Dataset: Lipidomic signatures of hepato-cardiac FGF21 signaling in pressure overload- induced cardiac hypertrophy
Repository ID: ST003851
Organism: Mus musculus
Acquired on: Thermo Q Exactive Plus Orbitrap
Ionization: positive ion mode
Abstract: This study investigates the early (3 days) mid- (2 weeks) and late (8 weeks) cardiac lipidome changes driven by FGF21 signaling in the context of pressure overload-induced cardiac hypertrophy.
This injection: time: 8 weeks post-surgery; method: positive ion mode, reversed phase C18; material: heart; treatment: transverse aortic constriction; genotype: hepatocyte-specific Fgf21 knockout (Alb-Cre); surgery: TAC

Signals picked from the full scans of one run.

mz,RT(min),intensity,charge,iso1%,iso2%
309.2172,4.68,5.8e5,-,-,-
285.3344,4.68,5.1e5,-,-,-
307.2128,4.68,4.8e5,-,-,-
338.3417,4.68,4.1e5,-,-,-
303.2542,4.71,5.5e5,-,-,-
230.1864,4.71,4.7e5,-,-,-
186.1279,4.71,4.6e5,-,-,-
308.1969,4.71,4.5e5,-,-,-
826.5369,4.75,8.6e5,-,-,-
279.1816,4.75,4.5e5,-,-,-
705.5197,4.75,3.8e5,-,-,-
320.2809,4.78,4.4e5,-,-,-
864.5914,4.81,8.7e5,-,-,-
293.1971,4.81,4.2e5,-,-,-
193.0974,4.81,3.6e5,-,-,-
1051.7232,4.93,5.6e5,-,-,-
888.6236,4.96,6.0e5,-,-,-
868.5265,5.03,4.4e5,-,-,-
197.2014,5.06,4.7e5,-,-,-
263.1947,5.06,3.9e5,-,-,-
162.0915,5.09,4.8e5,-,-,-
307.2128,5.09,4.5e5,-,-,-
252.1787,5.09,4.2e5,-,-,-
281.2222,5.12,4.7e5,-,-,-
293.1971,5.12,4.3e5,-,-,-
293.1859,5.12,4.1e5,-,-,-
319.2492,5.15,4.5e5,-,-,-
178.0864,5.15,4.1e5,-,-,-
171.1130,5.15,4.0e5,-,-,-
162.1118,5.18,5.3e5,-,-,-
396.3321,5.18,4.9e5,-,-,-
800.7255,5.25,7.6e5,-,-,-
283.2015,5.25,4.5e5,-,-,-
283.2379,5.25,4.4e5,-,-,-
340.3937,5.28,4.4e5,-,-,-
828.5525,5.31,9.0e5,-,-,-
321.2761,5.31,4.7e5,-,-,-
963.6447,5.34,1.0e6,-,-,-
649.5201,5.34,8.5e5,-,-,-
836.5953,5.34,6.6e5,-,-,-
322.2125,5.38,5.7e5,-,-,-
302.2226,5.38,5.1e5,-,-,-
293.2446,5.43,5.0e5,-,-,-
275.1754,5.43,4.5e5,-,-,-
183.1212,5.46,5.2e5,-,-,-
209.1761,5.50,4.6e5,-,-,-
714.5078,5.53,1.1e6,-,-,-
307.2492,5.53,4.3e5,-,-,-
601.5200,5.56,6.6e5,-,-,-
180.1133,5.56,5.4e5,-,-,-
262.1994,5.56,5.0e5,-,-,-
187.1232,5.56,4.6e5,-,-,-
304.2383,5.56,4.4e5,-,-,-
296.2331,5.59,6.3e5,-,-,-
792.5693,5.59,6.1e5,-,-,-
152.1435,5.59,5.5e5,-,-,-
238.1074,5.59,4.4e5,-,-,-
293.1971,5.59,4.2e5,-,-,-
197.2014,5.59,4.1e5,-,-,-
244.2019,5.63,5.3e5,-,-,-
218.1542,5.63,5.2e5,-,-,-
170.1371,5.63,4.8e5,-,-,-
320.2445,5.63,4.8e5,-,-,-
304.2019,5.63,4.6e5,-,-,-
291.2066,5.63,4.5e5,-,-,-
163.0867,5.63,4.5e5,-,-,-
275.1866,5.63,4.3e5,-,-,-
200.1839,5.66,4.7e5,-,-,-
307.2128,5.66,4.7e5,-,-,-
285.1808,5.66,4.1e5,-,-,-
209.2014,5.66,4.0e5,-,-,-
321.2535,5.66,3.9e5,-,-,-
186.1239,5.69,1.2e6,-,-,-
230.1501,5.69,6.7e5,-,-,-
289.2386,5.69,6.4e5,-,-,-
268.2382,5.69,4.9e5,-,-,-
331.2492,5.69,4.4e5,-,-,-
171.1130,5.69,4.2e5,-,-,-
277.1547,5.71,5.9e5,-,-,-
279.2372,5.71,5.6e5,-,-,-
162.1124,5.71,5.6e5,-,-,-
253.2104,5.71,5.5e5,-,-,-
223.1554,5.71,5.1e5,-,-,-
178.0864,5.71,5.0e5,-,-,-
208.1527,5.71,4.7e5,-,-,-
226.1203,5.81,8.2e5,-,-,-
716.5600,5.81,5.0e5,-,-,-
201.7641,5.84,7.1e5,-,-,-
1027.7230,5.88,8.5e5,-,-,-
1041.7387,5.88,5.2e5,-,-,-
385.2737,5.91,1.1e6,-,-,-
764.5590,5.91,1.1e6,-,-,-
1058.7281,5.91,6.8e5,-,-,-
820.5850,5.91,6.6e5,-,-,-
1033.7337,5.91,6.4e5,-,-,-
702.6230,5.91,4.6e5,-,-,-
742.5750,5.94,7.9e5,-,-,-
864.6233,5.94,7.2e5,-,-,-
269.1760,5.94,4.2e5,-,-,-
778.5757,5.97,1.1e6,-,-,-
